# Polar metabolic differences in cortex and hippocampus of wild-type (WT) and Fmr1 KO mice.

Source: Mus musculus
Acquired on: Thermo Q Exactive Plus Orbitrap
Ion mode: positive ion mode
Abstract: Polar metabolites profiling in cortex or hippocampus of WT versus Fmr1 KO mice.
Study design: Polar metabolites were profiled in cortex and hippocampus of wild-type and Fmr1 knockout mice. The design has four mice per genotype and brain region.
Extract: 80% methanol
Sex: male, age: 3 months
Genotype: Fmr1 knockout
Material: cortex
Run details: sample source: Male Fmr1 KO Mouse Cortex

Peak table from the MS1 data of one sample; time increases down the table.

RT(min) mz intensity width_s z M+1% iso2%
14.31 215.154 4.4e5 7 - - -
14.31 158.083 8.8e4 23 - - -
14.33 988.820 2.2e5 13 - - -
14.33 762.508 1.1e5 20 - - -
14.36 813.677 8.4e4 16 - - -
14.38 813.077 1.6e5 28 - - -
14.38 988.347 1.1e5 35 - - -
14.41 157.134 5.9e4 19 - - -
14.43 934.219 5.8e4 13 - - -
14.43 116.062 5.1e4 15 - - -
14.46 241.180 5.6e4 16 - - -
14.48 101.116 4.6e4 19 - - -
14.50 884.945 1.1e5 28 - - -
14.53 160.170 4.3e4 10 - - -
14.53 170.117 3.8e4 16 - - -
14.55 812.008 8.7e4 12 - - -
14.55 172.112 4.9e4 9 - - -
14.58 109.076 5.3e4 7 - - -
14.58 105.074 5.2e4 9 - - -
14.58 120.081 4.4e4 35 - - -
14.63 933.718 3.4e5 6 - - -
14.65 932.772 8.9e4 12 - - -
14.65 118.091 4.6e4 26 - - -
14.67 137.046 5.3e4 13 - - -
14.70 212.085 4.4e4 23 - - -
14.70 152.057 4.4e4 15 - - -
14.77 884.894 1.0e5 20 - - -
14.77 186.944 5.7e4 75 - - -
14.77 125.038 5.5e4 51 - - -
14.77 233.968 4.7e4 10 - - -
14.77 172.097 4.3e4 15 - - -
14.77 255.232 3.9e4 19 - - -
14.80 175.131 4.1e4 9 - - -
14.85 114.055 5.4e4 25 - - -
14.85 160.170 4.8e4 10 - - -
14.85 154.086 4.7e4 26 - - -
14.87 884.522 1.4e5 13 - - -
14.87 217.107 4.0e4 18 - - -
14.89 840.397 6.3e4 16 - - -
14.92 81.070 5.8e4 73 - - -
14.92 102.055 5.7e4 23 - - -
14.92 122.071 4.6e4 18 - - -
14.94 988.525 2.8e5 9 - - -
14.94 988.820 1.9e5 12 - - -
14.94 988.997 1.1e5 9 - - -
14.94 170.117 5.2e4 64 - - -
14.97 219.174 5.4e4 34 - - -
14.97 172.112 4.0e4 19 - - -
14.97 213.094 3.7e4 6 - - -
15.02 115.095 6.0e4 51 - - -
15.02 101.116 5.4e4 13 - - -
15.04 218.211 4.4e4 20 - - -
15.06 884.840 1.2e5 20 - - -
15.06 988.288 8.3e4 7 - - -
15.09 884.946 9.4e4 37 - - -
15.09 140.011 4.1e4 31 - - -
15.14 934.052 1.5e5 12 - - -
15.14 212.106 4.2e4 10 - - -
15.16 987.934 7.6e4 13 - - -
15.19 884.629 1.2e5 25 - - -
15.19 84.012 4.5e4 32 - - -
15.19 86.006 4.4e4 13 - - -
15.21 184.073 6.1e4 82 - - -
15.21 314.269 5.0e4 12 - - -
15.21 130.123 4.4e4 19 - - -
15.21 148.060 4.1e4 13 - - -
15.24 988.407 1.3e5 44 - - -
15.24 187.096 4.8e4 18 - - -
15.26 122.071 4.5e4 9 - - -
15.28 159.075 7.4e4 25 - - -
15.28 240.142 5.1e4 53 - - -
15.28 125.107 5.0e4 48 - - -
15.28 255.232 4.3e4 12 - - -
15.28 243.185 4.2e4 10 - - -
15.28 233.968 4.1e4 26 - - -
15.31 840.447 9.6e4 13 - - -
15.31 681.813 6.5e4 18 - - -
15.31 116.062 5.5e4 54 - - -
15.31 100.025 4.7e4 12 - - -
15.31 79.022 3.4e4 10 - - -
15.36 145.134 5.3e4 18 - - -
15.36 217.107 5.0e4 25 - - -
15.36 202.217 4.7e4 51 - - -
15.38 884.524 1.1e5 10 - - -
15.38 120.024 4.1e4 13 - - -
15.38 297.242 4.0e4 13 - - -
15.41 188.130 5.7e4 88 - - -
15.41 172.097 4.5e4 15 - - -
15.41 160.170 4.1e4 26 - - -
15.43 127.087 5.4e4 29 - - -
15.48 251.200 4.5e4 23 - - -
15.50 183.102 4.4e4 7 - - -
15.50 163.075 4.2e4 15 - - -
15.53 933.497 8.9e4 53 2 143 -
15.53 122.071 4.1e4 12 - - -
15.55 884.840 1.0e5 35 - - -
15.58 118.091 5.1e4 25 - - -
15.58 213.094 4.7e4 20 - - -
15.60 102.055 5.2e4 42 - - -
15.62 74.098 6.7e4 15 - - -
15.62 97.065 3.8e4 16 - - -
15.65 933.829 2.8e5 10 - - -
15.65 202.922 5.6e4 96 - - -
15.67 212.105 4.5e4 19 - - -
15.70 933.551 1.3e5 29 2 104 -
15.70 884.420 1.0e5 16 - - -
15.72 112.051 6.7e4 26 - - -
15.72 159.075 6.0e4 34 - - -
15.75 988.642 2.3e5 19 - - -
15.77 83.050 5.4e4 75 - - -
15.77 101.116 5.3e4 38 - - -
15.82 72.045 5.9e4 111 - - -
15.82 175.131 4.0e4 32 - - -
15.82 271.227 3.9e4 25 - - -
15.84 186.114 5.3e4 31 - - -
15.84 216.157 4.5e4 7 - - -
15.87 884.469 7.1e4 10 - - -
15.89 933.942 1.5e5 31 - - -
15.89 988.877 1.1e5 29 - - -
15.89 840.600 5.4e4 9 - - -
15.92 172.097 4.2e4 31 - - -
15.97 989.052 5.9e4 15 - - -
15.97 139.050 5.3e4 13 - - -
15.97 102.055 4.7e4 29 - - -
15.97 163.075 3.8e4 10 - - -
15.99 934.052 1.1e5 7 - - -
16.01 125.107 5.2e4 47 - - -
16.01 154.086 4.4e4 10 - - -
16.04 884.681 1.9e5 26 - - -
16.04 158.083 9.2e4 50 - - -
16.04 81.070 4.6e4 20 - - -
16.04 109.076 4.5e4 50 - - -
16.04 187.096 4.4e4 15 - - -
16.06 212.164 4.2e4 19 - - -
16.09 98.072 4.0e4 20 - - -
16.11 884.631 1.2e5 10 - - -
16.14 119.040 3.9e4 18 - - -
16.19 100.025 4.9e4 13 - - -
16.21 172.112 5.1e4 13 - - -
16.23 988.938 1.1e5 12 - - -
16.26 933.552 8.6e4 18 - - -
16.26 452.880 4.3e4 20 - - -
16.28 164.128 4.8e4 9 - - -
16.28 115.054 3.8e4 7 - - -
16.28 106.087 3.7e4 9 - - -
16.31 884.840 1.1e5 15 - - -
16.33 933.939 1.4e5 13 - - -
16.38 884.735 1.0e5 7 - - -
